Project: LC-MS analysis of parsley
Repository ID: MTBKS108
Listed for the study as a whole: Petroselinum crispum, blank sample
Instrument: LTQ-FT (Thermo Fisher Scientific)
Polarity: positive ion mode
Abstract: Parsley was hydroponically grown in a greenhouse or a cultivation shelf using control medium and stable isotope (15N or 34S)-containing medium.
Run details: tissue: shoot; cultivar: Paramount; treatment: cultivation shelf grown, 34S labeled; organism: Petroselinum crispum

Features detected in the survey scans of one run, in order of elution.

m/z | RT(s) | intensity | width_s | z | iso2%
613.6915 | 695 | 6.9e4 | 43 | - | -
415.8351 | 695 | 6.9e4 | 12 | - | -
669.7178 | 695 | 6.9e4 | 11 | - | -
517.9662 | 695 | 6.7e4 | 47 | - | -
1216.4231 | 695 | 6.6e4 | 13 | - | -
837.6394 | 695 | 6.6e4 | 9 | - | -
845.0771 | 695 | 6.5e4 | 38 | - | -
584.7114 | 695 | 6.4e4 | 14 | - | -
966.1204 | 695 | 6.0e4 | 50 | - | -
843.6665 | 695 | 5.9e4 | 9 | - | -
562.0728 | 695 | 5.9e4 | 49 | - | -
428.8204 | 695 | 5.9e4 | 9 | - | -
801.6863 | 695 | 5.7e4 | 10 | - | -
632.7634 | 695 | 5.6e4 | 9 | - | -
517.3456 | 695 | 5.6e4 | 44 | - | -
671.9641 | 695 | 5.3e4 | 39 | - | -
785.7092 | 695 | 5.3e4 | 8 | - | -
518.0906 | 695 | 5.2e4 | 44 | 2 | -
758.7037 | 695 | 5.0e4 | 12 | - | -
520.9662 | 695 | 4.8e4 | 49 | - | -
1030.5275 | 695 | 4.8e4 | 12 | - | -
1003.5669 | 695 | 4.6e4 | 9 | - | -
960.9593 | 695 | 4.4e4 | 14 | - | -
1006.5205 | 695 | 4.3e4 | 13 | - | -
766.6645 | 695 | 4.3e4 | 19 | - | -
969.6073 | 695 | 4.3e4 | 9 | - | -
559.4509 | 695 | 4.1e4 | 37 | - | -
880.5368 | 695 | 4.0e4 | 20 | - | -
646.7587 | 695 | 3.9e4 | 14 | - | -
480.1712 | 695 | 3.9e4 | 47 | - | -
712.6270 | 695 | 3.8e4 | 13 | - | -
516.7262 | 695 | 3.7e4 | 50 | - | -
544.7168 | 695 | 3.7e4 | 16 | - | -
789.8460 | 697 | 1.3e5 | 17 | - | -
1122.3596 | 697 | 1.2e5 | 45 | - | -
1125.8713 | 697 | 9.5e4 | 47 | - | -
394.9281 | 697 | 9.2e4 | 5 | - | -
835.6421 | 697 | 9.1e4 | 11 | - | -
921.4807 | 697 | 8.2e4 | 10 | - | -
460.7470 | 697 | 8.1e4 | 9 | - | -
847.0667 | 697 | 8.0e4 | 47 | - | -
368.6038 | 697 | 7.9e4 | 13 | - | -
1348.9172 | 697 | 7.8e4 | 39 | - | -
516.9739 | 697 | 7.0e4 | 49 | 2 | -
716.7249 | 697 | 6.7e4 | 10 | - | -
425.3060 | 697 | 6.7e4 | 7 | - | -
610.5673 | 697 | 5.3e4 | 44 | - | -
837.2117 | 697 | 5.3e4 | 44 | - | -
1129.4056 | 697 | 5.0e4 | 38 | - | -
957.1255 | 697 | 5.0e4 | 46 | - | -
562.5121 | 697 | 4.1e4 | 46 | - | -
516.2321 | 697 | 3.9e4 | 49 | - | -
769.6915 | 698 | 8.5e4 | 7 | - | -
460.7542 | 698 | 7.7e4 | 18 | - | -
853.6524 | 698 | 6.7e4 | 11 | - | -
349.8843 | 698 | 5.9e4 | 7 | - | -
633.7606 | 698 | 5.1e4 | 8 | - | -
937.6157 | 698 | 4.4e4 | 6 | - | -
483.7218 | 698 | 4.4e4 | 49 | - | -
601.7686 | 699 | 1.2e5 | 7 | - | -
517.8070 | 699 | 1.0e5 | 7 | - | -
302.9879 | 699 | 9.5e4 | 10 | - | -
603.7664 | 699 | 7.7e4 | 7 | - | -
685.7299 | 699 | 7.2e4 | 10 | - | -
433.8457 | 699 | 7.2e4 | 7 | - | -
771.6902 | 699 | 4.7e4 | 7 | - | -
628.7794 | 699 | 4.5e4 | 7 | - | -
1105.7734 | 701 | 8.0e4 | 10 | - | -
558.8336 | 702 | 1.2e5 | 6 | - | -
642.7952 | 702 | 1.2e5 | 6 | - | -
390.9108 | 702 | 1.1e5 | 8 | - | -
474.8721 | 702 | 7.5e4 | 8 | - | -
476.8705 | 702 | 3.7e4 | 8 | - | -
306.9495 | 704 | 8.2e4 | 5 | - | -
407.0131 | 705 | 1.2e5 | 8 | - | -
490.9744 | 705 | 7.7e4 | 6 | - | -
393.9814 | 705 | 4.0e4 | 6 | - | -
552.8935 | 707 | 1.1e5 | 10 | - | -
614.3185 | 707 | 1.1e5 | 13 | - | -
565.1044 | 707 | 7.8e4 | 8 | - | -
369.0571 | 707 | 7.3e4 | 8 | - | -
502.6259 | 707 | 6.7e4 | 9 | - | -
591.0381 | 707 | 5.5e4 | 6 | - | -
222.0284 | 707 | 5.0e4 | 10 | - | -
406.0540 | 707 | 4.3e4 | 11 | - | -
705.1858 | 707 | 4.1e4 | 10 | - | -
460.7474 | 707 | 3.8e4 | 11 | - | -
185.0321 | 707 | 3.8e4 | 8 | - | -
527.1484 | 708 | 8.5e4 | 10 | - | -
564.1453 | 708 | 7.4e4 | 8 | - | -
222.0292 | 708 | 6.6e4 | 11 | - | -
368.0982 | 708 | 6.1e4 | 6 | 2 | -
331.1011 | 710 | 4.6e4 | 11 | - | -
489.1925 | 712 | 1.2e5 | 10 | 1 | -
462.1815 | 712 | 5.0e4 | 9 | - | -
309.0581 | 714 | 9.0e4 | 12 | - | -
1070.3163 | 714 | 5.5e4 | 10 | 1 | -
651.2448 | 714 | 3.8e4 | 9 | - | -
418.1551 | 717 | 1.1e5 | 10 | - | -
1179.4127 | 717 | 8.5e4 | 9 | 1 | -
394.9345 | 717 | 4.8e4 | 25 | - | -
814.2825 | 717 | 3.9e4 | 10 | - | -
960.3035 | 717 | 3.7e4 | 14 | 1 | -
614.3369 | 719 | 1.1e5 | 14 | - | -
552.9068 | 719 | 8.7e4 | 16 | - | -
726.2654 | 719 | 5.2e4 | 10 | - | -
543.1317 | 721 | 1.0e5 | 17 | 1 | -
552.9120 | 721 | 9.8e4 | 12 | - | -
295.1134 | 721 | 9.7e4 | 9 | - | -
388.1447 | 721 | 7.9e4 | 9 | - | -
148.0602 | 721 | 6.6e4 | 12 | - | -
502.6466 | 721 | 6.4e4 | 16 | - | -
148.0599 | 722 | 9.7e4 | 9 | - | -
691.1357 | 724 | 7.8e4 | 7 | - | -
328.1234 | 724 | 5.7e4 | 8 | - | -
614.3261 | 727 | 6.7e4 | 12 | - | -
148.0604 | 727 | 3.7e4 | 7 | - | -
183.0853 | 729 | 1.0e5 | 7 | - | -
330.1390 | 729 | 8.7e4 | 10 | 1 | -
564.2126 | 729 | 6.6e4 | 15 | 1 | -
221.0409 | 729 | 4.7e4 | 7 | - | -
614.3544 | 731 | 5.5e4 | 5 | - | -
552.9211 | 731 | 5.4e4 | 10 | - | -
691.1465 | 731 | 5.2e4 | 25 | - | -
455.1156 | 732 | 8.7e4 | 18 | - | -
614.3149 | 734 | 6.0e4 | 8 | - | -
691.0991 | 734 | 5.8e4 | 13 | - | -
520.1865 | 734 | 5.1e4 | 16 | 1 | -
221.0412 | 736 | 9.4e4 | 19 | 1 | 8
614.3469 | 737 | 8.6e4 | 6 | - | -
691.1336 | 737 | 7.4e4 | 11 | - | -
502.6448 | 737 | 4.8e4 | 8 | - | -
413.1052 | 739 | 9.5e4 | 11 | 1 | -
757.2364 | 739 | 5.7e4 | 11 | 1 | -
552.8843 | 739 | 4.9e4 | 14 | - | -
755.2211 | 740 | 6.6e4 | 14 | 1 | -
418.0763 | 740 | 4.1e4 | 22 | - | -
368.6015 | 740 | 3.9e4 | 12 | - | -
727.2263 | 742 | 1.1e5 | 12 | 1 | -
552.8985 | 742 | 1.1e5 | 6 | - | -
691.1160 | 742 | 9.3e4 | 18 | - | -
689.2704 | 742 | 7.0e4 | 21 | 1 | -
411.0897 | 742 | 6.6e4 | 25 | 1 | -
917.2747 | 742 | 6.0e4 | 12 | 1 | -
789.8438 | 742 | 5.5e4 | 17 | - | -
384.0981 | 742 | 5.0e4 | 23 | 1 | -
281.0629 | 742 | 4.7e4 | 20 | - | -
1105.7608 | 742 | 4.2e4 | 15 | - | -
614.3369 | 745 | 1.2e5 | 6 | - | -
552.9069 | 745 | 1.1e5 | 6 | - | -
691.1319 | 745 | 1.0e5 | 6 | - | -
502.6434 | 745 | 7.3e4 | 11 | - | -
915.2584 | 745 | 7.1e4 | 14 | 1 | -
394.9388 | 745 | 4.8e4 | 15 | - | -
753.2055 | 745 | 4.8e4 | 15 | - | -
507.1915 | 746 | 1.1e5 | 12 | 1 | -
545.1475 | 746 | 5.3e4 | 17 | - | -
343.1232 | 746 | 5.2e4 | 12 | - | -
945.2696 | 746 | 3.8e4 | 15 | - | -
505.1761 | 748 | 1.0e5 | 14 | 1 | -
697.2391 | 748 | 6.2e4 | 12 | 1 | -
1026.3717 | 748 | 5.4e4 | 12 | 1 | -
487.1655 | 748 | 4.8e4 | 11 | - | -
669.2442 | 748 | 4.4e4 | 15 | 1 | -
723.1955 | 749 | 1.4e5 | 14 | 1 | -
614.3027 | 749 | 1.1e5 | 6 | - | -
705.1846 | 749 | 1.0e5 | 12 | 1 | -
649.2184 | 749 | 9.1e4 | 9 | 1 | -
691.0907 | 749 | 8.2e4 | 5 | - | -
502.6143 | 749 | 6.1e4 | 9 | - | -
441.1001 | 749 | 5.7e4 | 17 | - | -
355.1230 | 749 | 5.2e4 | 11 | - | -
483.0719 | 749 | 3.9e4 | 41 | - | -
535.1867 | 749 | 3.7e4 | 17 | - | -
614.3288 | 751 | 9.3e4 | 7 | - | -
552.8938 | 751 | 8.2e4 | 9 | - | -
219.0265 | 751 | 6.7e4 | 12 | - | -
360.1498 | 751 | 5.2e4 | 12 | - | -
502.6321 | 751 | 5.1e4 | 9 | - | -
864.3191 | 751 | 4.5e4 | 14 | 1 | -
219.0260 | 751 | 4.0e4 | 15 | - | -
603.1527 | 751 | 3.8e4 | 18 | - | -
866.3353 | 751 | 3.6e4 | 18 | 1 | -
249.0370 | 752 | 1.0e5 | 14 | - | -
462.1814 | 752 | 4.0e4 | 12 | - | -
857.2533 | 754 | 1.2e5 | 9 | 1 | -
695.2004 | 754 | 8.7e4 | 10 | 1 | -
659.2600 | 754 | 8.4e4 | 9 | 1 | -
697.2162 | 754 | 5.9e4 | 10 | 1 | -
315.1284 | 755 | 8.3e4 | 12 | 1 | -
667.2060 | 755 | 4.0e4 | 12 | - | -
645.1272 | 755 | 3.6e4 | 13 | - | -
1189.4348 | 757 | 1.4e5 | 12 | 1 | 20
629.2493 | 757 | 5.1e4 | 12 | 1 | -
691.1371 | 757 | 4.0e4 | 11 | - | -
351.0686 | 763 | 8.4e4 | 10 | 1 | -
323.0737 | 763 | 4.9e4 | 12 | - | -
693.1847 | 764 | 8.1e4 | 8 | 1 | -
665.1898 | 764 | 5.2e4 | 10 | 1 | -
594.2601 | 764 | 4.1e4 | 11 | - | -
